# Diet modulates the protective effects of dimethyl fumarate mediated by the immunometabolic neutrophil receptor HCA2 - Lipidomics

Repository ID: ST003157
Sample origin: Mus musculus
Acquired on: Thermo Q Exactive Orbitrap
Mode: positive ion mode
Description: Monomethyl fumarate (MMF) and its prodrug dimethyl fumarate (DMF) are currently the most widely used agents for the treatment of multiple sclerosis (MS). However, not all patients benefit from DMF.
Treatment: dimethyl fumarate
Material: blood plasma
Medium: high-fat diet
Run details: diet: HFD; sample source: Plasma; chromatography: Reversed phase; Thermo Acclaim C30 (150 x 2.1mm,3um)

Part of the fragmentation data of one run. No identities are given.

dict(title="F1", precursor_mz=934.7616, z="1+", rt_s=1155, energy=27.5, msms=[(91.949,100),(91.955,57),(176.903,37),(428.948,34),(423.928,34),(634.109,32)])

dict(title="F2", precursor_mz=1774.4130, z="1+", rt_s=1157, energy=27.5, msms=[(923.716,100),(924.715,53),(873.696,44),(619.474,19),(874.704,18),(597.494,10),(593.452,9),(327.232,6),(595.470,6),(735.285,6),(395.254,5),(272.312,5),(422.597,4),(416.775,4),(197.008,4),(217.740,4),(146.722,4),(221.776,4),(159.410,3),(130.718,3),(157.205,3),(140.249,3)])

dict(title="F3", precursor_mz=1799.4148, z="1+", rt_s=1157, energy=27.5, msms=[(897.700,100),(923.706,79),(924.721,64),(898.707,56),(619.472,24),(659.811,18),(1074.111,17),(639.736,16),(522.569,15),(614.014,15),(418.712,14),(353.815,14),(271.606,13),(265.531,13),(199.632,12),(239.284,12),(131.790,9)])

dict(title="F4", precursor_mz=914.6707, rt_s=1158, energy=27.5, msms=[(602.523,100),(603.522,72),(91.948,55),(95.086,50),(91.954,49),(81.070,47),(601.520,33),(317.137,31),(98.858,30),(474.887,30),(135.118,28),(302.941,28)])

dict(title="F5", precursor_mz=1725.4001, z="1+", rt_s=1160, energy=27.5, msms=[(873.701,100),(874.697,58),(885.150,45),(935.533,45),(249.091,30),(247.624,29),(186.863,27),(189.671,26),(143.195,24),(137.393,22),(125.213,21)])

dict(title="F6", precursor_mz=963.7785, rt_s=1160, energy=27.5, msms=[(91.952,100),(287.487,22),(238.393,22),(339.290,21),(640.517,20),(76.676,19),(96.346,18),(83.663,16),(85.194,15)])

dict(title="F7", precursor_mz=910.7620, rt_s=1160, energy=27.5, msms=[(91.953,100),(91.947,79),(452.091,51),(746.175,46),(200.104,46),(273.804,45),(278.935,41)])

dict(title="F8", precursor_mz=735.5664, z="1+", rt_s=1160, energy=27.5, msms=[(367.225,100),(91.948,76),(91.954,74),(208.851,41),(648.916,40),(645.515,36),(158.944,35),(64.994,32)])

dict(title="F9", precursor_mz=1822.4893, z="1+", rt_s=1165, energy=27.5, msms=[(337.276,100),(599.503,66),(623.510,66),(597.486,65),(203.180,45),(269.228,37),(133.101,27),(598.499,24),(600.519,20),(175.149,20),(263.238,20),(135.117,19),(147.117,19),(163.149,18),(177.164,16),(624.509,15),(338.275,15),(131.086,15),(543.327,13),(468.406,13),(488.293,13),(149.133,12),(171.118,11),(129.070,11),(173.133,10),(157.101,10),(137.133,10),(145.101,10)])

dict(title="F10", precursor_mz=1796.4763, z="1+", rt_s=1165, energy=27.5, msms=[(337.276,100),(1749.769,65),(653.858,58),(133.101,50),(528.246,48),(527.420,47),(211.265,46),(238.595,46),(203.179,42),(337.502,41),(209.877,37),(169.773,36),(140.849,35),(125.777,31)])

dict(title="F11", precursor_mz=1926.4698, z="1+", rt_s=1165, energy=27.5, msms=[(999.743,100),(949.724,60),(1000.751,40),(669.490,36),(950.735,28),(645.488,26),(695.502,25),(1496.126,12),(670.487,11),(1495.675,10),(713.402,10),(274.506,7),(220.519,7),(225.838,6),(205.681,6),(157.102,5),(154.027,5)])

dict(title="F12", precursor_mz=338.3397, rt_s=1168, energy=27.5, msms=[(338.343,100),(91.953,65),(81.070,54),(95.086,36)])

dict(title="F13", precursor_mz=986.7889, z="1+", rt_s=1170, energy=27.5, msms=[(91.953,100),(91.948,54),(661.060,42),(466.570,35),(443.952,29)])

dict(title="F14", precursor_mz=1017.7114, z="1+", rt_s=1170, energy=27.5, msms=[(949.729,100),(645.488,29),(91.952,20),(669.483,11),(623.505,7),(622.050,4),(327.232,4),(155.112,4),(145.022,3),(95.905,3),(84.116,3)])

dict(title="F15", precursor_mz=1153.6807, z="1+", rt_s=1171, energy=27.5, msms=[(90.977,100),(158.965,82),(91.950,38),(949.716,37),(226.953,18),(645.485,15),(957.109,10),(320.656,10),(386.665,9),(111.961,8),(143.830,7)])

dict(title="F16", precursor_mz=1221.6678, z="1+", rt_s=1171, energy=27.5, msms=[(91.953,100),(949.723,76),(226.952,67),(158.965,63),(90.977,49),(645.493,30),(576.845,26),(554.714,24),(652.966,23),(407.848,23),(382.450,20)])

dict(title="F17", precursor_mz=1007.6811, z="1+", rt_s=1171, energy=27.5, msms=[(949.725,100),(91.953,80),(80.948,38),(497.018,16),(392.388,16),(107.084,14),(70.094,12)])

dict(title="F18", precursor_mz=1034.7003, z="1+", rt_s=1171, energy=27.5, msms=[(91.954,100),(949.735,65),(91.947,24),(645.483,23),(435.279,13),(541.780,13)])

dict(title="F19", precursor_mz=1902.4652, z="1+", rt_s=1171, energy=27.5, msms=[(949.734,100),(975.731,99),(1006.816,50),(1226.537,46),(645.481,44),(496.695,43),(363.619,41),(218.331,32),(263.950,31),(305.249,31),(176.982,26),(173.545,25),(181.828,25)])

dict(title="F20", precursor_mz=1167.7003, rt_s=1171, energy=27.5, msms=[(91.950,100),(172.981,42),(699.848,21),(90.977,21),(517.040,21),(358.231,17),(239.937,17),(316.833,17),(186.953,17)])

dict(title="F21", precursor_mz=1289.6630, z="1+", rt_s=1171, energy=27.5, msms=[(226.952,100),(158.965,60),(91.951,59),(90.977,52),(554.523,18),(469.232,17),(414.251,17),(120.010,16),(225.010,15),(90.964,13)])

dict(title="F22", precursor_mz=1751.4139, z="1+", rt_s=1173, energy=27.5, msms=[(899.713,100),(873.698,76),(900.718,48),(874.701,43),(645.488,20),(619.474,14),(595.474,14),(569.455,10),(573.492,10),(949.718,7),(596.475,6),(646.495,6),(593.463,6),(620.480,6),(772.158,6),(597.487,4),(524.706,4),(272.790,4),(329.563,3),(201.796,3),(189.564,3),(187.695,3)])

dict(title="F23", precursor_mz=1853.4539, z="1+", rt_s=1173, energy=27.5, msms=[(975.746,100),(949.729,83),(925.720,66),(950.732,55),(645.491,54),(899.721,42),(926.728,33),(646.495,33),(976.754,27),(1606.064,20),(1558.887,20),(915.974,18),(371.423,16),(603.908,15),(253.203,15),(337.271,14),(389.134,14),(219.995,12),(155.518,11),(146.897,10),(134.323,8)])

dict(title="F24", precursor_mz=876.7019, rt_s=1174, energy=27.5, msms=[(876.703,100),(91.949,44),(91.954,41),(184.074,31),(788.563,28),(198.810,20),(353.387,19),(88.035,19),(76.872,18),(91.096,16)])

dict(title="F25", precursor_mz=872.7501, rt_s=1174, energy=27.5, msms=[(91.954,100),(91.948,46),(184.074,45),(95.086,37),(715.450,29),(262.174,29),(273.762,28),(641.309,26),(310.766,26),(141.077,24),(62.922,20),(80.079,20)])

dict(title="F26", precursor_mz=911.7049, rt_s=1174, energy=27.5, msms=[(911.704,100),(91.953,89),(414.955,28),(71.982,22),(63.994,21)])

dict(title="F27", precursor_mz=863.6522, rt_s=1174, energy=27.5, msms=[(91.950,100),(824.811,27),(309.364,25),(479.175,25)])

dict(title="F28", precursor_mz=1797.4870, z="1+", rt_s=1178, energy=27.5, msms=[(599.504,100),(573.488,85),(337.274,65),(623.507,54),(600.509,42),(133.102,34),(269.229,33),(203.181,31),(624.516,28),(597.494,24),(175.149,22),(574.498,21),(161.134,19),(1712.900,16),(135.117,15),(1527.543,15),(147.117,14),(199.149,14),(287.237,14),(703.576,14),(263.237,14),(145.102,14),(824.369,13),(201.165,12),(258.693,11),(245.225,11),(185.134,11),(247.514,11)])

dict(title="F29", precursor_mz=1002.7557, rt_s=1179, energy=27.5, msms=[(91.951,100),(1002.757,94),(690.963,26),(277.127,22),(566.338,21),(513.000,21),(298.954,20),(197.040,19)])

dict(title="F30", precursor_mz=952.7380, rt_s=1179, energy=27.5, msms=[(952.747,100),(91.954,70),(456.315,28),(529.521,24),(745.073,22),(294.283,20),(135.041,17)])
